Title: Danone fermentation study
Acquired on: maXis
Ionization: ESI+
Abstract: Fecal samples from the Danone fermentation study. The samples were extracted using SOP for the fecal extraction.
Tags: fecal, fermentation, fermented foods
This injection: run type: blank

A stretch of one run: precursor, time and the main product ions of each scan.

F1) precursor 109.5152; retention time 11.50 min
86.0058 15
87.0032 100
90.9506 4
95.0150 10
96.0100 40
97.0074 3
98.0126 7
99.0116 19
99.9475 8
100.9439 4
105.0180 13
106.0105 9

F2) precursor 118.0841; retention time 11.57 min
76.9313 8
105.5186 8
118.0869 100

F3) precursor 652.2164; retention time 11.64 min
149.0560 4
314.8769 7
337.0196 3
337.1056 100
338.1045 16
339.1100 12
410.7974 4
469.3085 4
470.7419 4
523.2442 3
530.2325 3
541.7294 4
559.2520 3
590.7684 4
598.0499 6
599.8134 4
605.7060 4
612.4012 4
618.7728 5
622.6976 3
628.8096 3
632.6744 4

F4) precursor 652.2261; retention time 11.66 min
105.0323 10
136.9347 4
265.0224 6
278.8536 3
299.9256 4
337.1052 100
338.1080 31
338.2315 3
339.1215 4
355.8780 4
360.9009 6
400.2322 5
415.7846 4
454.7647 4
470.6989 3
488.7450 4
536.7700 3
542.7283 6
547.8790 4
570.1135 6
597.7311 4
613.9594 4

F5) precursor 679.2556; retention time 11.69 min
138.0573 7
149.0564 6
266.9209 10
297.9312 7
336.1412 9
337.0979 29
338.1018 25
365.1339 100
366.1378 30
367.1094 7
372.0565 8
494.8334 11
525.3686 12
540.6132 7
576.4113 9
601.1614 12
622.7325 8
625.7202 8
648.2469 8
660.6813 7
662.1185 8
666.7689 8

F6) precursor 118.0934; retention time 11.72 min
93.9596 40
94.9393 100
104.9381 62

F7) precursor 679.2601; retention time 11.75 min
149.0620 8
162.9478 7
199.0016 8
284.8700 8
295.0515 8
304.8387 7
337.1035 51
365.1371 100
366.1414 10
386.9221 7
388.7219 8
397.7827 10
474.2281 7
498.9232 7
542.1273 7
543.1344 8
581.0460 9
596.6901 7
597.9308 11
633.1937 7
657.0475 8
677.5768 7

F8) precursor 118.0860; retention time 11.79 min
116.9723 6
117.9627 11
118.0641 9
118.0858 100
118.1191 10

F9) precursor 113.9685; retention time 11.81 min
90.9480 100
91.9479 8
100.9422 20
108.9577 31

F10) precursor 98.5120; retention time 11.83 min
87.0038 100
90.9457 23
95.0080 20
96.0102 82
97.0116 38

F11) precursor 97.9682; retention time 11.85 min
78.0004 46
80.9725 41
87.0050 100
96.0102 46

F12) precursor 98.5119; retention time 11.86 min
74.9547 26
80.9741 20
82.9956 28
87.0051 100
96.0092 99
96.0242 35
97.0099 28

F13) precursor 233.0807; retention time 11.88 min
105.0320 6
106.0396 10
145.9717 4
163.0729 11
178.9905 6
180.9132 4
185.9851 6
188.9276 6
190.9700 5
192.9725 6
193.0616 5
195.0148 4
201.9253 7
209.0658 5
210.9371 11
211.9397 9
215.0265 6
217.9460 6
227.9598 5
233.0788 100

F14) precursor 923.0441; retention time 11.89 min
229.9235 8
247.9335 26
248.9199 8
250.9101 13
256.9612 10
299.9279 9
319.9319 12
321.9289 24
339.9431 8
341.9315 9
433.9430 11
451.9588 8
453.9508 28
545.9593 8
565.9640 19
566.9616 10
657.9670 9
675.9818 8
677.9775 65
678.9725 13
789.9886 100
791.0023 15

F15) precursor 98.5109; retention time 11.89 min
80.9736 13
87.0036 100
88.0050 14
88.9949 18
96.0077 27

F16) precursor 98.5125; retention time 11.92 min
87.0056 58
96.0104 100
96.9914 21

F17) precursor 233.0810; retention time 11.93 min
99.9422 7
106.0474 5
113.0394 8
113.9531 4
129.0515 6
151.9314 6
166.9823 5
170.9120 4
178.9979 16
180.9148 7
187.8648 5
188.9207 8
190.9594 4
193.9319 5
197.0119 8
209.0620 7
209.9444 7
210.9310 8
211.9405 15
215.0260 16
233.0783 100

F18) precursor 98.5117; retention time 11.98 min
77.9955 18
86.9817 18
87.0031 39
95.0100 10
96.0087 100

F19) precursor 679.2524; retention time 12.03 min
105.0266 7
163.0735 10
198.8979 7
204.0860 7
224.9804 8
333.8682 9
337.0219 10
337.1023 40
338.0673 8
338.1085 17
339.1165 7
365.1351 100
366.1393 30
367.1442 7
384.8954 6
417.0784 7
424.7615 6
425.9543 12
481.7489 9
545.7037 8
604.0056 7
624.8356 6

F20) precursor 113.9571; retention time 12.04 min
90.9471 100
100.9470 13
105.9603 9
108.9579 26

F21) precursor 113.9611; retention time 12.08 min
90.9475 65
100.9441 19
108.9568 9
113.9630 100

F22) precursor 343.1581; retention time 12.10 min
105.0317 10
144.9957 3
149.0584 5
162.1180 2
163.0757 100
164.0808 12
195.9722 3
218.8534 2
219.9984 3
244.9582 2
274.8573 2
275.2768 2
282.8724 2
297.0902 3
302.8536 2
302.8914 2
306.8620 2
314.9055 3
321.9324 2
326.8721 2
331.9295 3
334.8899 3

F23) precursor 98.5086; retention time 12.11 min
87.0054 100
90.9488 14
96.0094 61

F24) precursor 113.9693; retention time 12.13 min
79.0541 5
90.9472 100
91.9449 5
100.9422 29
101.0122 5
108.9584 40

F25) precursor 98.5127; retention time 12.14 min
87.0038 82
95.0329 14
96.0090 100
97.0095 10

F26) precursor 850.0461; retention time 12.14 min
105.0308 7
170.9352 7
175.9868 7
195.1051 8
197.0812 8
359.9877 9
399.0702 10
431.9409 12
444.8347 7
495.8021 7
543.9776 13
560.6214 9
563.9750 8
627.3254 10
675.9750 19
686.5208 7
693.9866 8
694.6572 11
719.2275 8
808.0056 100
809.0125 15
850.0566 20

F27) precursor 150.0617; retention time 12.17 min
98.9852 7
104.0096 9
105.0341 100
106.0377 8
118.9169 7
122.0159 17
128.0179 11
146.0275 11
150.0636 51

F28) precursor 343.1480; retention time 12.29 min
105.0066 3
105.0326 33
106.0331 4
149.9433 3
150.9847 3
152.9805 3
157.0220 4
157.1291 3
158.9757 3
163.0757 100
164.0759 17
233.0664 2
244.9036 2
245.8918 3
251.9139 4
266.0176 3
275.0083 2
304.8676 2
305.8620 3
314.9335 3
340.0917 2
341.1998 6

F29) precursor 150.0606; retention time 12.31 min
105.0343 100
106.0374 7
113.9623 6
131.8938 7
132.0045 7
135.0950 6

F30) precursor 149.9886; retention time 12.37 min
95.0472 6
105.0343 100
106.0469 8
132.0057 7
133.0835 7
140.9524 12
